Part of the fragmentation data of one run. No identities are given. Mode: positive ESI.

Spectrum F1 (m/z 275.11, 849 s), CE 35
    184.92 (int. 16)
    196.28 (int. 32)
    197.28 (int. 14)
    214.95 (int. 24)
    217.26 (int. 14)
    229.09 (int. 23)
    233.08 (int. 10)
    239.17 (int. 10)
    245.29 (int. 17)
    247.23 (int. 14)
    252.52 (int. 14)
    254.31 (int. 12)
    255.30 (int. 14)
    257.08 (int. 100)
    258.24 (int. 24)
    260.39 (int. 19)
    261.39 (int. 18)
    265.80 (int. 19)

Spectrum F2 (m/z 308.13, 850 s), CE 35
    111.06 (int. 61)
    180.21 (int. 4)
    247.29 (int. 3)
    255.08 (int. 44)
    261.96 (int. 3)
    263.16 (int. 4)
    272.93 (int. 100)
    289.60 (int. 2)
    290.30 (int. 6)
    291.24 (int. 47)
    299.11 (int. 2)

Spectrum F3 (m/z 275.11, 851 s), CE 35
    177.25 (int. 10)
    185.12 (int. 29)
    196.16 (int. 36)
    229.04 (int. 18)
    231.05 (int. 23)
    234.17 (int. 13)
    239.08 (int. 24)
    243.35 (int. 26)
    246.61 (int. 11)
    247.34 (int. 14)
    252.01 (int. 9)
    256.50 (int. 20)
    257.23 (int. 100)
    258.24 (int. 18)
    260.29 (int. 11)
    261.32 (int. 12)
    265.69 (int. 12)
    266.36 (int. 16)

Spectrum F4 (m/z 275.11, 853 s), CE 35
    157.14 (int. 9)
    185.10 (int. 20)
    186.90 (int. 10)
    196.19 (int. 36)
    197.18 (int. 15)
    215.09 (int. 11)
    229.26 (int. 13)
    230.97 (int. 44)
    234.10 (int. 10)
    239.21 (int. 11)
    247.13 (int. 14)
    255.09 (int. 21)
    257.13 (int. 100)
    258.31 (int. 21)
    259.34 (int. 17)
    260.29 (int. 10)
    261.32 (int. 16)
    266.06 (int. 16)

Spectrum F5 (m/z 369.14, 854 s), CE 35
    163.07 (int. 4)
    289.13 (int. 9)
    306.26 (int. 2)
    307.03 (int. 22)
    327.34 (int. 3)
    332.60 (int. 3)
    333.22 (int. 8)
    350.99 (int. 100)

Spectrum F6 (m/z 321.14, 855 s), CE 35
    158.28 (int. 22)
    159.19 (int. 100)
    162.02 (int. 12)
    171.27 (int. 15)
    192.98 (int. 11)
    199.20 (int. 37)
    201.25 (int. 13)
    257.18 (int. 9)
    261.12 (int. 22)
    275.07 (int. 46)
    276.07 (int. 17)
    292.49 (int. 12)
    293.33 (int. 11)
    302.05 (int. 37)
    303.15 (int. 43)
    304.35 (int. 23)
    305.22 (int. 18)
    310.80 (int. 9)

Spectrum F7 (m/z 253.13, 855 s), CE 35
    90.93 (int. 4)
    106.07 (int. 3)
    112.09 (int. 62)
    120.08 (int. 31)
    128.13 (int. 4)
    150.00 (int. 100)
    175.09 (int. 5)
    192.19 (int. 14)
    193.13 (int. 44)
    194.17 (int. 8)
    195.17 (int. 4)
    209.24 (int. 8)
    211.10 (int. 5)
    224.22 (int. 4)
    225.23 (int. 4)
    235.13 (int. 83)
    236.14 (int. 72)
    244.12 (int. 3)

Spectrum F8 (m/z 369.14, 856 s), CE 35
    163.04 (int. 2)
    288.93 (int. 9)
    306.39 (int. 3)
    307.10 (int. 16)
    323.04 (int. 4)
    325.21 (int. 4)
    327.38 (int. 5)
    328.25 (int. 2)
    333.14 (int. 15)
    345.21 (int. 2)
    351.05 (int. 100)
    352.03 (int. 2)
    360.15 (int. 2)

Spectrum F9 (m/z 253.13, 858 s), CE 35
    86.09 (int. 3)
    91.03 (int. 4)
    95.00 (int. 3)
    112.01 (int. 67)
    120.00 (int. 10)
    128.08 (int. 6)
    149.40 (int. 9)
    150.11 (int. 100)
    175.17 (int. 5)
    192.30 (int. 16)
    193.17 (int. 51)
    194.27 (int. 9)
    209.18 (int. 8)
    210.42 (int. 4)
    211.21 (int. 5)
    225.26 (int. 4)
    235.17 (int. 59)
    236.19 (int. 72)

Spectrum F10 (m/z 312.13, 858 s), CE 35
    231.17 (int. 4)
    248.92 (int. 100)
    265.99 (int. 3)
    294.71 (int. 25)

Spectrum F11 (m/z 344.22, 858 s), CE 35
    137.02 (int. 32)
    154.15 (int. 8)
    298.93 (int. 100)
    306.93 (int. 2)
    308.98 (int. 7)
    325.60 (int. 3)
    326.22 (int. 6)
    327.04 (int. 10)
    335.04 (int. 2)

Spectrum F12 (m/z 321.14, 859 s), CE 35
    125.05 (int. 3)
    143.02 (int. 17)
    158.12 (int. 4)
    159.15 (int. 22)
    199.14 (int. 6)
    201.19 (int. 5)
    217.06 (int. 6)
    250.85 (int. 7)
    261.22 (int. 4)
    269.03 (int. 7)
    275.02 (int. 15)
    277.18 (int. 4)
    278.83 (int. 4)
    286.89 (int. 19)
    302.28 (int. 7)
    303.31 (int. 9)
    304.37 (int. 25)
    305.05 (int. 100)

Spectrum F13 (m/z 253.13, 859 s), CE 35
    91.09 (int. 8)
    112.04 (int. 62)
    120.09 (int. 5)
    128.16 (int. 5)
    149.34 (int. 6)
    150.13 (int. 100)
    175.20 (int. 4)
    192.16 (int. 14)
    193.18 (int. 46)
    194.05 (int. 10)
    209.21 (int. 8)
    210.21 (int. 3)
    211.11 (int. 4)
    223.22 (int. 3)
    224.28 (int. 4)
    225.24 (int. 5)
    235.14 (int. 56)
    236.12 (int. 75)

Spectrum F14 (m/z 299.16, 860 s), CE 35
    117.01 (int. 6)
    129.14 (int. 5)
    137.04 (int. 100)
    199.13 (int. 4)
    213.16 (int. 6)
    239.16 (int. 4)
    253.03 (int. 15)
    255.26 (int. 6)
    263.28 (int. 4)
    268.55 (int. 5)
    276.14 (int. 5)
    279.06 (int. 4)
    280.75 (int. 12)
    281.35 (int. 16)
    282.26 (int. 7)
    283.21 (int. 4)
    284.18 (int. 5)
    289.93 (int. 7)

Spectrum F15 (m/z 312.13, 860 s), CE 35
    231.14 (int. 5)
    248.91 (int. 100)
    266.10 (int. 2)
    294.21 (int. 4)
    294.85 (int. 20)

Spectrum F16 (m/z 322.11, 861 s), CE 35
    125.08 (int. 2)
    143.02 (int. 12)
    159.08 (int. 2)
    250.89 (int. 3)
    268.86 (int. 5)
    286.93 (int. 13)
    303.48 (int. 3)
    304.86 (int. 100)
    305.91 (int. 4)

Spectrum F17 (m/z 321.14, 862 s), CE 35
    159.15 (int. 100)
    171.08 (int. 17)
    185.23 (int. 9)
    217.22 (int. 22)
    218.14 (int. 21)
    236.32 (int. 12)
    250.14 (int. 12)
    261.06 (int. 21)
    262.18 (int. 9)
    275.14 (int. 31)
    276.39 (int. 16)
    277.23 (int. 9)
    293.34 (int. 12)
    301.22 (int. 12)
    303.12 (int. 69)
    304.15 (int. 13)
    311.47 (int. 17)
    312.30 (int. 18)

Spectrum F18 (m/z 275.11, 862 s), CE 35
    145.13 (int. 6)
    157.11 (int. 6)
    185.08 (int. 13)
    186.34 (int. 6)
    196.15 (int. 26)
    197.14 (int. 9)
    215.05 (int. 12)
    229.06 (int. 19)
    230.98 (int. 17)
    233.23 (int. 8)
    245.03 (int. 15)
    246.26 (int. 6)
    247.17 (int. 15)
    257.04 (int. 100)
    258.16 (int. 6)
    259.36 (int. 6)
    261.36 (int. 8)
    265.73 (int. 14)

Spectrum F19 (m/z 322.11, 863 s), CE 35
    125.14 (int. 2)
    143.02 (int. 12)
    250.71 (int. 5)
    268.97 (int. 3)
    286.92 (int. 12)
    304.87 (int. 100)
    305.98 (int. 4)

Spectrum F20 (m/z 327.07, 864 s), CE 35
    103.05 (int. 17)
    147.04 (int. 60)
    164.33 (int. 9)
    165.08 (int. 98)
    185.11 (int. 100)
    203.19 (int. 7)
    223.10 (int. 26)
    240.07 (int. 10)
    263.15 (int. 9)
    264.18 (int. 7)
    267.18 (int. 8)
    281.25 (int. 18)
    283.14 (int. 59)
    284.23 (int. 8)
    285.35 (int. 7)
    308.21 (int. 16)
    309.09 (int. 33)
    310.10 (int. 12)

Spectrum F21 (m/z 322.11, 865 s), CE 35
    125.09 (int. 2)
    143.05 (int. 13)
    250.94 (int. 3)
    268.88 (int. 4)
    286.86 (int. 14)
    304.90 (int. 100)
    305.92 (int. 5)

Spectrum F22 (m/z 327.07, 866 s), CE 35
    103.07 (int. 16)
    142.91 (int. 7)
    147.01 (int. 57)
    164.30 (int. 9)
    165.04 (int. 100)
    185.11 (int. 69)
    203.21 (int. 5)
    222.99 (int. 11)
    263.25 (int. 6)
    267.17 (int. 14)
    281.24 (int. 15)
    283.16 (int. 33)
    284.17 (int. 7)
    299.23 (int. 7)
    308.18 (int. 7)
    309.21 (int. 30)
    310.13 (int. 7)
    317.91 (int. 5)

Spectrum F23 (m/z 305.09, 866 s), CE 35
    125.09 (int. 32)
    143.05 (int. 74)
    249.97 (int. 6)
    250.88 (int. 37)
    259.05 (int. 5)
    261.25 (int. 4)
    262.28 (int. 2)
    264.02 (int. 3)
    268.88 (int. 37)
    277.07 (int. 2)
    286.85 (int. 100)
    288.14 (int. 3)
    289.30 (int. 3)
    295.88 (int. 5)

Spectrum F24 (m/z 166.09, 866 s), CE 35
    120.06 (int. 100)
    124.03 (int. 5)
    125.02 (int. 3)
    145.32 (int. 4)
    148.00 (int. 3)
    149.02 (int. 18)

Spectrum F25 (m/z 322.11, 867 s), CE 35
    125.11 (int. 3)
    143.02 (int. 12)
    160.12 (int. 3)
    250.84 (int. 4)
    268.93 (int. 5)
    286.95 (int. 13)
    304.86 (int. 100)
    305.91 (int. 6)

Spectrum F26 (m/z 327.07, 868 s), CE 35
    102.99 (int. 15)
    147.01 (int. 56)
    164.13 (int. 20)
    165.11 (int. 100)
    185.12 (int. 76)
    223.21 (int. 14)
    267.23 (int. 13)
    271.26 (int. 10)
    280.55 (int. 13)
    281.34 (int. 37)
    283.17 (int. 37)
    284.13 (int. 10)
    298.86 (int. 11)
    308.49 (int. 32)
    309.23 (int. 58)
    310.03 (int. 18)
    317.23 (int. 10)
    318.12 (int. 18)

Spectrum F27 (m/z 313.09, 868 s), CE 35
    203.09 (int. 100)
    295.21 (int. 3)

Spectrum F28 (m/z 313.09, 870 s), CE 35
    203.07 (int. 100)

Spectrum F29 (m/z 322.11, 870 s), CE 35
    142.96 (int. 11)
    160.04 (int. 2)
    250.84 (int. 4)
    268.96 (int. 4)
    276.06 (int. 2)
    286.89 (int. 11)
    304.85 (int. 100)

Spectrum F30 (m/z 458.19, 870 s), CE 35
    147.09 (int. 8)
    183.18 (int. 7)
    213.12 (int. 31)
    216.95 (int. 7)
    225.08 (int. 7)
    237.16 (int. 8)
    241.11 (int. 10)
    243.10 (int. 65)
    255.05 (int. 13)
    259.03 (int. 14)
    261.05 (int. 22)
    273.09 (int. 100)
    279.01 (int. 36)
    295.09 (int. 19)
    308.51 (int. 15)
    309.13 (int. 49)
    326.13 (int. 9)
    440.36 (int. 9)

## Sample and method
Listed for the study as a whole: Medicago truncatula, blank sample
Acquired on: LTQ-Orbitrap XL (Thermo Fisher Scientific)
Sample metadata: cultivar: Jemalong A17; tissue: shoot; treatment: 18O-labeled; organism: Medicago truncatula
Data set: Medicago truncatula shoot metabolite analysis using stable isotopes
